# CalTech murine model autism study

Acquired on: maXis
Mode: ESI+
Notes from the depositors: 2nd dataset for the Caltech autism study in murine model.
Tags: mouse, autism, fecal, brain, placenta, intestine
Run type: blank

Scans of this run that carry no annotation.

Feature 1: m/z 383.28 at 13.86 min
<peaks>
383.27 ... 1.000
383.21 ... 0.224
383.31 ... 0.112
338.36 ... 0.096
381.25 ... 0.096
335.15 ... 0.077
327.05 ... 0.072
341.00 ... 0.072
97.10 ... 0.070
310.14 ... 0.068
215.19 ... 0.065
206.99 ... 0.061
323.17 ... 0.058
318.99 ... 0.054
</peaks>

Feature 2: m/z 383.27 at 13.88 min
<peaks>
383.28 ... 1.000
383.20 ... 0.162
90.98 ... 0.082
150.13 ... 0.080
149.02 ... 0.069
80.95 ... 0.066
300.99 ... 0.056
381.30 ... 0.053
382.96 ... 0.053
268.12 ... 0.048
381.19 ... 0.045
381.17 ... 0.043
365.15 ... 0.032
</peaks>

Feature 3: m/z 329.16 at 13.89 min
<peaks>
329.16 ... 1.000
263.89 ... 0.212
111.08 ... 0.140
222.85 ... 0.127
286.87 ... 0.123
282.27 ... 0.119
235.89 ... 0.110
283.90 ... 0.110
255.88 ... 0.106
157.05 ... 0.102
116.97 ... 0.097
264.90 ... 0.097
329.19 ... 0.097
202.88 ... 0.093
</peaks>

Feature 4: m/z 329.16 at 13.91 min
<peaks>
329.16 ... 1.000
158.97 ... 0.144
90.98 ... 0.103
327.22 ... 0.103
327.18 ... 0.101
263.90 ... 0.096
208.93 ... 0.091
230.85 ... 0.082
212.88 ... 0.079
286.89 ... 0.070
285.80 ... 0.065
192.90 ... 0.060
140.05 ... 0.058
216.92 ... 0.058
</peaks>

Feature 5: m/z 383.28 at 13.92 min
<peaks>
383.28 ... 1.000
383.20 ... 0.263
87.04 ... 0.228
383.31 ... 0.135
83.09 ... 0.096
383.00 ... 0.096
338.33 ... 0.094
383.36 ... 0.094
85.10 ... 0.091
196.86 ... 0.079
306.28 ... 0.076
140.98 ... 0.070
316.98 ... 0.070
364.29 ... 0.067
</peaks>

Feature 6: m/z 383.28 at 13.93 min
<peaks>
383.28 ... 1.000
383.22 ... 0.157
383.20 ... 0.117
341.20 ... 0.098
337.21 ... 0.086
193.19 ... 0.068
269.11 ... 0.068
272.12 ... 0.068
383.37 ... 0.065
349.08 ... 0.055
204.10 ... 0.052
361.07 ... 0.046
123.75 ... 0.043
307.14 ... 0.043
</peaks>

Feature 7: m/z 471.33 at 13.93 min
<peaks>
471.32 ... 1.000
190.21 ... 0.093
262.25 ... 0.086
190.94 ... 0.079
428.30 ... 0.073
354.05 ... 0.068
423.93 ... 0.066
469.35 ... 0.061
249.18 ... 0.057
444.99 ... 0.057
348.91 ... 0.054
417.23 ... 0.054
315.01 ... 0.052
135.00 ... 0.050
</peaks>

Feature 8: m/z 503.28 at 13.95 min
<peaks>
503.28 ... 1.000
457.28 ... 0.308
501.38 ... 0.096
76.82 ... 0.082
191.02 ... 0.075
501.34 ... 0.061
296.86 ... 0.059
122.11 ... 0.056
206.90 ... 0.056
147.58 ... 0.054
133.10 ... 0.052
236.03 ... 0.052
90.98 ... 0.050
295.10 ... 0.050
</peaks>

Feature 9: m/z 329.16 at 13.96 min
<peaks>
329.16 ... 1.000
263.89 ... 0.225
283.15 ... 0.110
286.91 ... 0.110
329.24 ... 0.092
235.89 ... 0.085
329.08 ... 0.085
288.90 ... 0.083
329.28 ... 0.079
117.96 ... 0.072
230.89 ... 0.070
90.98 ... 0.065
171.02 ... 0.058
223.89 ... 0.058
</peaks>

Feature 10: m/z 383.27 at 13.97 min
<peaks>
383.28 ... 1.000
338.34 ... 0.219
383.20 ... 0.139
168.96 ... 0.102
148.02 ... 0.080
383.00 ... 0.077
182.11 ... 0.068
381.31 ... 0.065
367.27 ... 0.062
128.06 ... 0.060
158.96 ... 0.060
383.44 ... 0.060
255.12 ... 0.054
246.98 ... 0.051
</peaks>

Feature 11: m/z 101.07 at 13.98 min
<peaks>
101.07 ... 1.000
100.51 ... 0.114
100.08 ... 0.072
100.11 ... 0.070
</peaks>

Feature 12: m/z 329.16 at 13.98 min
<peaks>
329.16 ... 1.000
329.12 ... 0.110
210.07 ... 0.091
90.98 ... 0.089
213.09 ... 0.084
327.21 ... 0.077
221.90 ... 0.072
165.06 ... 0.070
248.88 ... 0.065
282.90 ... 0.058
327.24 ... 0.058
115.05 ... 0.056
190.89 ... 0.056
219.07 ... 0.056
</peaks>

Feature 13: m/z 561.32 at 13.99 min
<peaks>
559.38 ... 1.000
561.32 ... 0.855
559.51 ... 0.324
559.30 ... 0.109
82.70 ... 0.084
289.18 ... 0.052
431.03 ... 0.052
561.27 ... 0.052
356.92 ... 0.050
561.45 ... 0.048
252.27 ... 0.047
458.27 ... 0.047
501.36 ... 0.047
203.13 ... 0.045
</peaks>

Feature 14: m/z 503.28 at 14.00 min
<peaks>
503.28 ... 1.000
503.34 ... 0.177
457.28 ... 0.106
329.23 ... 0.092
400.23 ... 0.081
226.95 ... 0.073
501.32 ... 0.073
328.98 ... 0.062
115.96 ... 0.057
150.09 ... 0.057
287.16 ... 0.057
399.22 ... 0.055
501.50 ... 0.054
98.92 ... 0.050
</peaks>

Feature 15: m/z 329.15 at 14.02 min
<peaks>
329.16 ... 1.000
90.98 ... 0.141
329.12 ... 0.110
327.16 ... 0.084
162.91 ... 0.076
326.98 ... 0.076
327.25 ... 0.076
118.97 ... 0.074
80.95 ... 0.072
301.16 ... 0.069
310.31 ... 0.069
290.13 ... 0.064
311.17 ... 0.062
145.01 ... 0.060
</peaks>

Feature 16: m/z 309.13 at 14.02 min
<peaks>
309.13 ... 1.000
149.13 ... 0.112
249.18 ... 0.084
307.13 ... 0.077
307.20 ... 0.073
221.08 ... 0.066
93.45 ... 0.063
270.28 ... 0.063
307.24 ... 0.063
309.09 ... 0.056
240.85 ... 0.049
269.26 ... 0.049
</peaks>

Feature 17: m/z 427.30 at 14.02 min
<peaks>
427.30 ... 1.000
425.21 ... 0.091
107.83 ... 0.070
226.95 ... 0.070
425.29 ... 0.060
258.90 ... 0.048
386.97 ... 0.048
141.17 ... 0.047
177.09 ... 0.047
190.90 ... 0.045
200.02 ... 0.045
82.94 ... 0.041
424.44 ... 0.041
158.97 ... 0.039
</peaks>

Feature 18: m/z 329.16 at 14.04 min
<peaks>
329.16 ... 1.000
263.89 ... 0.169
90.98 ... 0.105
158.97 ... 0.105
80.95 ... 0.098
208.91 ... 0.084
248.87 ... 0.079
259.88 ... 0.079
281.90 ... 0.076
125.02 ... 0.072
190.90 ... 0.062
198.87 ... 0.060
262.89 ... 0.060
299.25 ... 0.057
</peaks>

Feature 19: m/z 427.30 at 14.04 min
<peaks>
427.30 ... 1.000
90.98 ... 0.345
425.29 ... 0.321
226.93 ... 0.116
352.14 ... 0.113
323.15 ... 0.106
363.81 ... 0.099
82.95 ... 0.089
303.14 ... 0.089
80.95 ... 0.085
104.99 ... 0.085
284.83 ... 0.085
159.10 ... 0.082
200.08 ... 0.078
</peaks>

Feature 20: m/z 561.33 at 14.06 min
<peaks>
561.32 ... 1.000
559.38 ... 0.910
559.52 ... 0.887
515.32 ... 0.218
310.31 ... 0.123
247.11 ... 0.076
158.96 ... 0.066
226.95 ... 0.066
313.19 ... 0.066
275.10 ... 0.064
443.27 ... 0.064
381.27 ... 0.062
344.91 ... 0.058
547.49 ... 0.056
</peaks>

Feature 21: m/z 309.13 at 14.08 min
<peaks>
309.13 ... 1.000
83.09 ... 0.147
268.92 ... 0.134
121.03 ... 0.130
80.95 ... 0.113
124.11 ... 0.105
307.10 ... 0.097
309.21 ... 0.092
268.32 ... 0.088
250.12 ... 0.080
140.90 ... 0.076
187.99 ... 0.076
307.14 ... 0.076
309.30 ... 0.076
</peaks>

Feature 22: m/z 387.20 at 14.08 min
<peaks>
387.20 ... 1.000
385.26 ... 0.616
385.29 ... 0.107
341.19 ... 0.096
165.13 ... 0.082
387.27 ... 0.073
354.52 ... 0.071
361.82 ... 0.071
109.07 ... 0.069
80.95 ... 0.059
184.89 ... 0.055
379.99 ... 0.055
305.15 ... 0.048
330.18 ... 0.040
</peaks>

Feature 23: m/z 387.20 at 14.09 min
<peaks>
387.20 ... 1.000
385.26 ... 0.614
216.92 ... 0.117
283.15 ... 0.114
341.19 ... 0.111
385.29 ... 0.111
387.26 ... 0.111
150.39 ... 0.108
385.19 ... 0.096
91.02 ... 0.094
262.99 ... 0.088
365.15 ... 0.088
147.08 ... 0.085
218.93 ... 0.082
</peaks>

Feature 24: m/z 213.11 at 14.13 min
<peaks>
213.11 ... 1.000
130.09 ... 0.339
213.17 ... 0.295
</peaks>

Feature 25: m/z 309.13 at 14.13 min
<peaks>
309.13 ... 1.000
309.21 ... 0.103
231.02 ... 0.096
307.15 ... 0.096
90.97 ... 0.092
307.30 ... 0.092
82.94 ... 0.086
147.11 ... 0.086
247.14 ... 0.086
174.03 ... 0.082
307.09 ... 0.082
169.04 ... 0.079
309.10 ... 0.072
225.19 ... 0.065
</peaks>

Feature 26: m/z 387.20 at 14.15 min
<peaks>
387.20 ... 1.000
385.26 ... 0.560
80.95 ... 0.144
158.97 ... 0.107
216.92 ... 0.094
387.27 ... 0.087
385.20 ... 0.082
82.95 ... 0.080
385.15 ... 0.073
385.22 ... 0.073
111.04 ... 0.068
255.25 ... 0.068
247.19 ... 0.066
318.15 ... 0.064
</peaks>

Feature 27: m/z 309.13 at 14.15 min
<peaks>
309.13 ... 1.000
80.95 ... 0.190
82.95 ... 0.160
140.07 ... 0.143
202.00 ... 0.139
156.10 ... 0.135
195.10 ... 0.135
203.14 ... 0.118
309.20 ... 0.114
234.08 ... 0.105
306.85 ... 0.093
252.09 ... 0.089
182.15 ... 0.080
309.03 ... 0.080
</peaks>

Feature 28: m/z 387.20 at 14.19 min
<peaks>
387.20 ... 1.000
385.26 ... 0.622
341.19 ... 0.227
387.27 ... 0.171
80.95 ... 0.113
387.15 ... 0.089
216.92 ... 0.084
329.16 ... 0.080
317.04 ... 0.067
313.17 ... 0.060
235.13 ... 0.055
260.04 ... 0.053
385.13 ... 0.053
353.69 ... 0.048
</peaks>

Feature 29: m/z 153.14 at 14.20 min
<peaks>
153.14 ... 1.000
152.08 ... 0.203
152.13 ... 0.136
153.10 ... 0.032
</peaks>

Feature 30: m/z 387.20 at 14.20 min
<peaks>
387.20 ... 1.000
385.29 ... 0.197
385.25 ... 0.192
385.32 ... 0.081
283.15 ... 0.074
330.98 ... 0.065
387.28 ... 0.065
216.91 ... 0.059
177.09 ... 0.057
295.14 ... 0.052
341.18 ... 0.050
194.10 ... 0.041
385.41 ... 0.041
386.96 ... 0.037
</peaks>

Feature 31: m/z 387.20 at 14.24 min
<peaks>
387.20 ... 1.000
385.25 ... 0.210
385.29 ... 0.150
385.22 ... 0.136
387.15 ... 0.112
341.19 ... 0.108
322.99 ... 0.052
349.29 ... 0.048
189.08 ... 0.046
341.16 ... 0.045
80.95 ... 0.043
247.04 ... 0.041
267.16 ... 0.041
218.92 ... 0.040
</peaks>

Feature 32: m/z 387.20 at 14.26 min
<peaks>
387.20 ... 1.000
385.25 ... 0.474
385.23 ... 0.206
90.98 ... 0.145
80.95 ... 0.097
385.33 ... 0.089
341.18 ... 0.075
347.21 ... 0.064
90.95 ... 0.061
158.97 ... 0.059
147.07 ... 0.056
184.89 ... 0.056
264.98 ... 0.056
124.22 ... 0.053
</peaks>

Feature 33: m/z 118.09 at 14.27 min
<peaks>
118.08 ... 1.000
117.98 ... 0.136
85.04 ... 0.089
118.03 ... 0.080
</peaks>

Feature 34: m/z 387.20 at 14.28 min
<peaks>
387.20 ... 1.000
385.25 ... 0.257
385.29 ... 0.190
332.17 ... 0.087
387.14 ... 0.077
215.02 ... 0.069
191.04 ... 0.066
385.33 ... 0.066
386.96 ... 0.066
341.15 ... 0.063
216.92 ... 0.061
301.12 ... 0.061
178.92 ... 0.058
206.05 ... 0.058
</peaks>

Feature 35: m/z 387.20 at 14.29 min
<peaks>
387.20 ... 1.000
385.25 ... 0.266
341.19 ... 0.178
385.30 ... 0.117
283.17 ... 0.076
387.27 ... 0.074
98.11 ... 0.067
385.03 ... 0.059
80.95 ... 0.057
216.93 ... 0.053
318.99 ... 0.051
385.18 ... 0.051
329.13 ... 0.047
385.47 ... 0.047
</peaks>

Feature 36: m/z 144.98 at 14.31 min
<peaks>
121.96 ... 1.000
144.98 ... 0.605
123.96 ... 0.169
131.96 ... 0.113
116.97 ... 0.048
144.96 ... 0.032
84.95 ... 0.023
122.01 ... 0.015
144.61 ... 0.014
117.98 ... 0.013
</peaks>

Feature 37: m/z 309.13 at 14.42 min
<peaks>
309.13 ... 1.000
138.90 ... 0.375
309.08 ... 0.174
82.94 ... 0.156
165.12 ... 0.143
163.07 ... 0.112
158.97 ... 0.107
180.95 ... 0.107
307.17 ... 0.107
83.08 ... 0.098
227.14 ... 0.098
288.86 ... 0.085
80.95 ... 0.080
309.20 ... 0.076
</peaks>

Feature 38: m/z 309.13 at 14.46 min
<peaks>
309.13 ... 1.000
309.09 ... 0.167
307.14 ... 0.103
309.30 ... 0.094
307.18 ... 0.076
82.93 ... 0.070
82.94 ... 0.070
138.89 ... 0.067
266.28 ... 0.067
309.20 ... 0.067
90.98 ... 0.061
270.27 ... 0.058
165.10 ... 0.055
209.19 ... 0.055
</peaks>

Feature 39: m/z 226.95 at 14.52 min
<peaks>
90.98 ... 1.000
158.96 ... 0.581
161.97 ... 0.347
141.00 ... 0.323
184.98 ... 0.313
143.96 ... 0.261
117.98 ... 0.241
186.98 ... 0.168
185.22 ... 0.117
127.97 ... 0.110
116.97 ... 0.100
131.09 ... 0.100
202.97 ... 0.100
167.18 ... 0.096
</peaks>

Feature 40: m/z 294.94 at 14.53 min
<peaks>
226.95 ... 1.000
158.97 ... 0.331
90.97 ... 0.195
227.96 ... 0.102
266.16 ... 0.102
229.08 ... 0.097
247.13 ... 0.097
229.37 ... 0.093
254.28 ... 0.093
293.21 ... 0.093
216.12 ... 0.089
206.87 ... 0.076
255.25 ... 0.076
91.12 ... 0.068
</peaks>

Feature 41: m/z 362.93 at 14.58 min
<peaks>
226.95 ... 1.000
158.96 ... 0.570
90.98 ... 0.529
252.87 ... 0.099
361.14 ... 0.088
296.85 ... 0.081
80.95 ... 0.077
170.97 ... 0.077
227.95 ... 0.074
296.83 ... 0.070
360.91 ... 0.070
293.09 ... 0.066
229.86 ... 0.051
226.91 ... 0.048
</peaks>

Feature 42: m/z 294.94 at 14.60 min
<peaks>
226.95 ... 1.000
90.98 ... 0.922
158.96 ... 0.628
227.97 ... 0.141
182.89 ... 0.130
161.25 ... 0.126
251.94 ... 0.123
86.06 ... 0.108
134.00 ... 0.093
293.19 ... 0.093
153.16 ... 0.071
195.12 ... 0.071
226.90 ... 0.067
254.28 ... 0.067
</peaks>

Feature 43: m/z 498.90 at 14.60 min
<peaks>
226.95 ... 1.000
362.93 ... 0.553
158.96 ... 0.391
90.98 ... 0.266
184.89 ... 0.151
294.94 ... 0.110
499.19 ... 0.084
232.13 ... 0.076
430.92 ... 0.073
227.95 ... 0.069
140.06 ... 0.067
228.96 ... 0.067
362.88 ... 0.065
376.90 ... 0.052
</peaks>

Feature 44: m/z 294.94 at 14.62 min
<peaks>
90.98 ... 1.000
226.95 ... 0.658
158.96 ... 0.501
293.18 ... 0.104
228.94 ... 0.099
167.18 ... 0.089
216.12 ... 0.070
229.00 ... 0.065
233.20 ... 0.060
256.26 ... 0.060
233.91 ... 0.047
91.98 ... 0.044
254.28 ... 0.042
295.16 ... 0.037
</peaks>

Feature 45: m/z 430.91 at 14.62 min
<peaks>
226.95 ... 1.000
158.96 ... 0.226
90.98 ... 0.219
429.28 ... 0.054
294.94 ... 0.048
226.90 ... 0.030
159.00 ... 0.029
227.95 ... 0.029
392.48 ... 0.026
118.00 ... 0.021
362.93 ... 0.021
91.98 ... 0.016
108.99 ... 0.015
184.89 ... 0.015
</peaks>

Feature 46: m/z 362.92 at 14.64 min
<peaks>
226.95 ... 1.000
90.98 ... 0.686
158.96 ... 0.618
361.16 ... 0.152
186.87 ... 0.117
160.98 ... 0.102
220.93 ... 0.099
363.25 ... 0.088
226.89 ... 0.085
361.24 ... 0.074
226.91 ... 0.071
346.22 ... 0.071
294.94 ... 0.067
184.87 ... 0.064
</peaks>

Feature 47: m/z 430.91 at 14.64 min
<peaks>
226.95 ... 1.000
90.98 ... 0.156
158.96 ... 0.128
362.92 ... 0.096
425.98 ... 0.051
184.89 ... 0.047
231.02 ... 0.043
244.96 ... 0.037
429.27 ... 0.035
330.24 ... 0.033
402.83 ... 0.030
429.16 ... 0.030
301.16 ... 0.029
428.31 ... 0.027
</peaks>

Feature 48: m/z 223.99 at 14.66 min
<peaks>
200.97 ... 1.000
184.98 ... 0.469
156.98 ... 0.377
155.97 ... 0.325
117.98 ... 0.292
179.97 ... 0.264
201.97 ... 0.236
143.96 ... 0.199
182.96 ... 0.166
199.93 ... 0.160
116.97 ... 0.123
161.97 ... 0.123
177.96 ... 0.123
140.99 ... 0.095
</peaks>

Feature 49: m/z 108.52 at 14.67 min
<peaks>
108.52 ... 1.000
99.51 ... 0.309
97.01 ... 0.228
86.51 ... 0.159
98.01 ... 0.125
106.02 ... 0.119
88.00 ... 0.111
95.51 ... 0.072
74.94 ... 0.058
106.99 ... 0.049
77.50 ... 0.046
99.50 ... 0.041
97.51 ... 0.037
98.51 ... 0.034
</peaks>

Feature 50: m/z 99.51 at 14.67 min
<peaks>
97.01 ... 1.000
99.51 ... 0.763
88.00 ... 0.344
98.01 ... 0.158
79.00 ... 0.086
89.00 ... 0.047
89.51 ... 0.045
96.01 ... 0.030
99.60 ... 0.026
88.50 ... 0.024
74.94 ... 0.022
99.53 ... 0.016
95.63 ... 0.011
</peaks>

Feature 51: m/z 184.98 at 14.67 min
<peaks>
161.97 ... 1.000
117.98 ... 0.842
179.98 ... 0.556
143.96 ... 0.463
116.97 ... 0.269
140.99 ... 0.172
163.97 ... 0.153
181.97 ... 0.146
119.97 ... 0.113
184.98 ... 0.098
127.98 ... 0.088
135.99 ... 0.073
162.97 ... 0.065
139.99 ... 0.057
</peaks>

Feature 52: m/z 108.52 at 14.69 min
<peaks>
108.52 ... 1.000
98.51 ... 0.792
97.01 ... 0.254
95.51 ... 0.231
98.01 ... 0.224
86.51 ... 0.158
99.51 ... 0.148
106.02 ... 0.145
97.52 ... 0.105
100.01 ... 0.105
100.51 ... 0.089
96.01 ... 0.069
87.00 ... 0.068
104.51 ... 0.066
</peaks>

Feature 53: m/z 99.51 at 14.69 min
<peaks>
97.01 ... 1.000
99.51 ... 0.734
88.00 ... 0.299
98.01 ... 0.134
96.01 ... 0.103
97.51 ... 0.091
89.00 ... 0.060
88.02 ... 0.044
88.50 ... 0.037
90.51 ... 0.034
83.19 ... 0.034
99.49 ... 0.031
93.00 ... 0.028
97.16 ... 0.024
</peaks>

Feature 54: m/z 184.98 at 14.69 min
<peaks>
161.97 ... 1.000
117.98 ... 0.873
179.98 ... 0.480
143.96 ... 0.458
116.97 ... 0.246
184.98 ... 0.177
140.99 ... 0.151
119.97 ... 0.143
163.96 ... 0.137
127.97 ... 0.118
181.98 ... 0.118
139.99 ... 0.065
114.95 ... 0.036
118.97 ... 0.034
</peaks>

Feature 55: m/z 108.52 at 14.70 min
<peaks>
98.51 ... 1.000
87.00 ... 0.338
108.52 ... 0.328
96.01 ... 0.284
98.01 ... 0.196
99.51 ... 0.165
97.51 ... 0.145
97.01 ... 0.054
95.51 ... 0.052
86.51 ... 0.038
93.64 ... 0.032
100.01 ... 0.030
98.56 ... 0.022
99.01 ... 0.020
</peaks>

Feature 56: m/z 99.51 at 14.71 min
<peaks>
97.01 ... 1.000
99.51 ... 0.613
88.00 ... 0.357
96.01 ... 0.208
89.00 ... 0.196
87.01 ... 0.186
98.01 ... 0.166
96.51 ... 0.108
97.51 ... 0.106
76.22 ... 0.082
88.02 ... 0.068
90.50 ... 0.062
84.00 ... 0.060
99.27 ... 0.058
</peaks>

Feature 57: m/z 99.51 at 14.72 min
<peaks>
99.51 ... 1.000
97.01 ... 0.869
96.01 ... 0.594
87.00 ... 0.391
88.00 ... 0.259
98.01 ... 0.191
88.02 ... 0.134
96.51 ... 0.104
89.01 ... 0.092
91.01 ... 0.072
96.98 ... 0.060
78.01 ... 0.059
81.52 ... 0.057
77.93 ... 0.055
</peaks>

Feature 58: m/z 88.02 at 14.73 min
<peaks>
86.01 ... 1.000
86.51 ... 0.507
</peaks>

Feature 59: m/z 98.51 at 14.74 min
<peaks>
98.51 ... 1.000
96.01 ... 0.485
97.01 ... 0.372
87.00 ... 0.316
95.51 ... 0.175
88.01 ... 0.105
88.02 ... 0.093
86.51 ... 0.090
86.01 ... 0.080
88.06 ... 0.051
91.01 ... 0.044
89.70 ... 0.042
90.95 ... 0.042
91.95 ... 0.039
</peaks>

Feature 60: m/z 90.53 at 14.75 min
<peaks>
87.00 ... 1.000
88.02 ... 0.675
88.01 ... 0.379
79.02 ... 0.296
87.51 ... 0.251
76.51 ... 0.134
85.52 ... 0.103
87.60 ... 0.103
87.28 ... 0.060
</peaks>

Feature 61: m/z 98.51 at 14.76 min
<peaks>
98.51 ... 1.000
87.00 ... 0.448
96.01 ... 0.418
95.51 ... 0.134
86.50 ... 0.059
95.01 ... 0.051
88.95 ... 0.045
98.48 ... 0.037
89.50 ... 0.034
98.60 ... 0.034
78.00 ... 0.033
96.51 ... 0.029
87.99 ... 0.028
90.95 ... 0.028
</peaks>

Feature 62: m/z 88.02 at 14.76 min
<peaks>
78.00 ... 1.000
86.01 ... 0.448
85.52 ... 0.286
76.93 ... 0.172
</peaks>

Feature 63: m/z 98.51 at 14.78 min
<peaks>
98.51 ... 1.000
87.00 ... 0.517
96.01 ... 0.296
97.01 ... 0.151
95.51 ... 0.057
90.95 ... 0.041
79.02 ... 0.037
98.49 ... 0.037
96.51 ... 0.032
95.02 ... 0.031
95.04 ... 0.031
88.02 ... 0.029
86.50 ... 0.027
87.50 ... 0.027
</peaks>

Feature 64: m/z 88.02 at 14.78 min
<peaks>
86.01 ... 1.000
84.00 ... 0.759
85.52 ... 0.630
86.51 ... 0.556
84.50 ... 0.500
74.94 ... 0.352
</peaks>

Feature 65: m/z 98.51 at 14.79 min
<peaks>
98.51 ... 1.000
96.01 ... 0.598
87.00 ... 0.411
86.01 ... 0.063
97.01 ... 0.055
96.51 ... 0.045
95.01 ... 0.043
90.95 ... 0.037
88.02 ... 0.026
98.62 ... 0.024
87.50 ... 0.022
96.67 ... 0.022
83.00 ... 0.021
87.97 ... 0.021
</peaks>

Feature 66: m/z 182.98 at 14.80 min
<peaks>
159.97 ... 1.000
141.96 ... 0.544
113.96 ... 0.289
131.97 ... 0.272
97.97 ... 0.252
177.98 ... 0.132
115.98 ... 0.070
179.98 ... 0.064
161.97 ... 0.061
158.97 ... 0.054
116.97 ... 0.053
117.98 ... 0.047
142.96 ... 0.047
143.96 ... 0.042
</peaks>

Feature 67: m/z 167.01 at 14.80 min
<peaks>
84.96 ... 1.000
143.99 ... 0.976
162.01 ... 0.747
125.99 ... 0.696
102.97 ... 0.209
120.98 ... 0.068
145.47 ... 0.067
153.00 ... 0.067
143.96 ... 0.049
144.98 ... 0.047
141.48 ... 0.044
126.97 ... 0.039
153.03 ... 0.035
167.01 ... 0.029
</peaks>

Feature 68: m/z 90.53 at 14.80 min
<peaks>
87.00 ... 1.000
88.02 ... 0.299
87.51 ... 0.204
79.02 ... 0.123
79.52 ... 0.063
78.00 ... 0.018
86.07 ... 0.016
</peaks>

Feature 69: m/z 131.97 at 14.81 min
<peaks>
108.52 ... 1.000
131.97 ... 0.970
113.96 ... 0.657
109.52 ... 0.286
121.97 ... 0.248
90.90 ... 0.237
132.10 ... 0.214
122.02 ... 0.202
131.93 ... 0.187
108.91 ... 0.176
120.03 ... 0.141
88.00 ... 0.134
126.93 ... 0.122
99.51 ... 0.115
</peaks>

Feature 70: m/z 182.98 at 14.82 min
<peaks>
159.97 ... 1.000
141.96 ... 0.488
113.96 ... 0.256
97.97 ... 0.249
131.97 ... 0.241
177.98 ... 0.162
115.98 ... 0.055
140.96 ... 0.031
158.97 ... 0.031
160.97 ... 0.030
142.96 ... 0.021
144.00 ... 0.021
161.97 ... 0.021
114.98 ... 0.019
</peaks>

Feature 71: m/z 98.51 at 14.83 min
<peaks>
98.51 ... 1.000
87.00 ... 0.490
96.01 ... 0.435
86.01 ... 0.050
86.51 ... 0.030
87.50 ... 0.029
96.51 ... 0.029
98.49 ... 0.027
95.51 ... 0.023
90.95 ... 0.021
78.00 ... 0.020
89.51 ... 0.013
95.01 ... 0.012
77.00 ... 0.012
</peaks>

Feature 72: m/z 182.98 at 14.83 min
<peaks>
159.97 ... 1.000
141.96 ... 0.368
113.96 ... 0.214
97.97 ... 0.165
177.98 ... 0.143
131.97 ... 0.092
160.97 ... 0.044
161.97 ... 0.037
115.98 ... 0.032
158.97 ... 0.027
117.98 ... 0.024
182.99 ... 0.023
176.98 ... 0.023
142.96 ... 0.020
</peaks>

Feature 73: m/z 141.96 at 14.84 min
<peaks>
113.96 ... 1.000
97.97 ... 0.935
131.97 ... 0.904
141.96 ... 0.451
115.98 ... 0.225
114.96 ... 0.103
118.94 ... 0.084
126.97 ... 0.078
136.95 ... 0.070
90.95 ... 0.061
108.96 ... 0.051
84.96 ... 0.040
127.97 ... 0.039
100.93 ... 0.029
</peaks>

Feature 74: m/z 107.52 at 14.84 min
<peaks>
97.51 ... 1.000
98.51 ... 0.412
86.01 ... 0.146
95.01 ... 0.128
107.52 ... 0.118
87.01 ... 0.099
105.52 ... 0.075
96.01 ... 0.071
106.00 ... 0.055
88.52 ... 0.047
104.02 ... 0.043
100.73 ... 0.040
77.50 ... 0.037
96.50 ... 0.034
</peaks>

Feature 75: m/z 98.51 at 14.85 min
<peaks>
98.51 ... 1.000
87.00 ... 0.429
96.01 ... 0.426
96.51 ... 0.035
87.50 ... 0.025
95.01 ... 0.024
78.00 ... 0.024
90.95 ... 0.022
89.51 ... 0.022
86.51 ... 0.011
97.01 ... 0.010
86.01 ... 0.010
98.43 ... 0.010
89.00 ... 0.009
</peaks>

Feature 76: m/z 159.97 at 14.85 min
<peaks>
159.97 ... 1.000
114.97 ... 0.499
97.97 ... 0.432
146.96 ... 0.385
113.96 ... 0.376
131.97 ... 0.312
141.96 ... 0.236
115.98 ... 0.219
153.96 ... 0.177
135.95 ... 0.157
128.95 ... 0.098
149.98 ... 0.070
116.97 ... 0.053
107.95 ... 0.052
</peaks>

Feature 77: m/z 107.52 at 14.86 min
<peaks>
97.51 ... 1.000
86.01 ... 0.378
98.51 ... 0.237
87.00 ... 0.188
95.01 ... 0.188
93.02 ... 0.081
104.53 ... 0.072
96.01 ... 0.068
86.51 ... 0.055
102.50 ... 0.046
96.51 ... 0.043
105.52 ... 0.043
78.00 ... 0.042
97.34 ... 0.042
</peaks>

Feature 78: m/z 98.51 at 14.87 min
<peaks>
98.51 ... 1.000
96.01 ... 0.399
87.00 ... 0.354
90.95 ... 0.054
86.01 ... 0.036
96.51 ... 0.028
87.50 ... 0.027
86.50 ... 0.021
95.01 ... 0.019
95.51 ... 0.018
89.51 ... 0.017
97.01 ... 0.014
89.96 ... 0.012
88.00 ... 0.011
</peaks>

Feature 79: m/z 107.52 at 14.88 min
<peaks>
97.51 ... 1.000
98.51 ... 0.363
86.01 ... 0.279
95.01 ... 0.186
104.02 ... 0.125
87.00 ... 0.107
96.01 ... 0.086
107.52 ... 0.067
77.00 ... 0.061
97.49 ... 0.042
88.51 ... 0.040
105.01 ... 0.039
93.02 ... 0.034
89.01 ... 0.032
</peaks>

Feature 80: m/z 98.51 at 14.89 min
<peaks>
98.51 ... 1.000
87.00 ... 0.400
96.01 ... 0.387
96.51 ... 0.036
90.95 ... 0.033
97.01 ... 0.032
78.00 ... 0.028
89.51 ... 0.021
95.01 ... 0.019
87.50 ... 0.016
95.51 ... 0.016
86.01 ... 0.015
86.51 ... 0.013
89.00 ... 0.006
</peaks>

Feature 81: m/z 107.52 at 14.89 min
<peaks>
97.51 ... 1.000
95.01 ... 0.294
98.51 ... 0.287
86.01 ... 0.169
96.01 ... 0.148
87.00 ... 0.071
107.52 ... 0.070
105.50 ... 0.048
104.53 ... 0.047
105.01 ... 0.033
104.02 ... 0.031
86.51 ... 0.029
93.09 ... 0.028
98.02 ... 0.028
</peaks>

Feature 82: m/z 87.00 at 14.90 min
<peaks>
86.01 ... 1.000
86.50 ... 0.391
87.00 ... 0.371
87.50 ... 0.205
86.96 ... 0.093
</peaks>

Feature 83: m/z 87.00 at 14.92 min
<peaks>
87.00 ... 1.000
77.00 ... 0.317
86.98 ... 0.200
</peaks>

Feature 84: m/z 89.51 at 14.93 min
<peaks>
87.00 ... 1.000
87.50 ... 0.077
86.51 ... 0.053
86.01 ... 0.045
78.00 ... 0.036
</peaks>

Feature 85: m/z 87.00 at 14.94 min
<peaks>
87.01 ... 1.000
78.00 ... 0.487
77.00 ... 0.462
</peaks>

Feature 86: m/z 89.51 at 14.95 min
<peaks>
87.00 ... 1.000
87.50 ... 0.062
86.01 ... 0.059
86.51 ... 0.048
78.00 ... 0.033
</peaks>

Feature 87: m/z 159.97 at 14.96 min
<peaks>
114.97 ... 1.000
113.96 ... 0.997
135.95 ... 0.989
97.97 ... 0.846
128.95 ... 0.846
146.96 ... 0.832
153.96 ... 0.756
90.95 ... 0.720
131.97 ... 0.509
159.97 ... 0.265
155.96 ... 0.176
124.97 ... 0.168
125.96 ... 0.168
98.97 ... 0.147
</peaks>

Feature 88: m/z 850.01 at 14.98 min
<peaks>
808.00 ... 1.000
850.05 ... 0.916
675.98 ... 0.208
809.01 ... 0.181
175.99 ... 0.088
543.97 ... 0.087
431.94 ... 0.067
319.94 ... 0.066
655.98 ... 0.064
469.96 ... 0.060
299.92 ... 0.058
809.94 ... 0.055
359.94 ... 0.054
317.94 ... 0.043
</peaks>

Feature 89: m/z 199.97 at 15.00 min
<peaks>
114.97 ... 1.000
176.97 ... 0.537
158.96 ... 0.409
128.95 ... 0.390
146.96 ... 0.363
90.95 ... 0.309
135.94 ... 0.253
153.95 ... 0.149
178.95 ... 0.114
177.96 ... 0.106
131.98 ... 0.098
96.96 ... 0.089
108.95 ... 0.087
159.96 ... 0.083
</peaks>

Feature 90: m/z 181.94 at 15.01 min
<peaks>
159.97 ... 1.000
97.97 ... 0.852
113.96 ... 0.772
141.96 ... 0.588
131.97 ... 0.396
177.98 ... 0.157
115.98 ... 0.123
111.97 ... 0.090
118.94 ... 0.081
157.97 ... 0.068
96.97 ... 0.062
95.97 ... 0.056
129.98 ... 0.056
98.97 ... 0.045
</peaks>

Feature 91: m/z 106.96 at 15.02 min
<peaks>
87.00 ... 1.000
96.01 ... 0.327
90.95 ... 0.296
98.51 ... 0.268
78.00 ... 0.190
99.94 ... 0.156
97.52 ... 0.150
89.50 ... 0.134
88.00 ... 0.109
98.00 ... 0.103
88.94 ... 0.097
105.01 ... 0.097
95.51 ... 0.090
86.01 ... 0.084
</peaks>
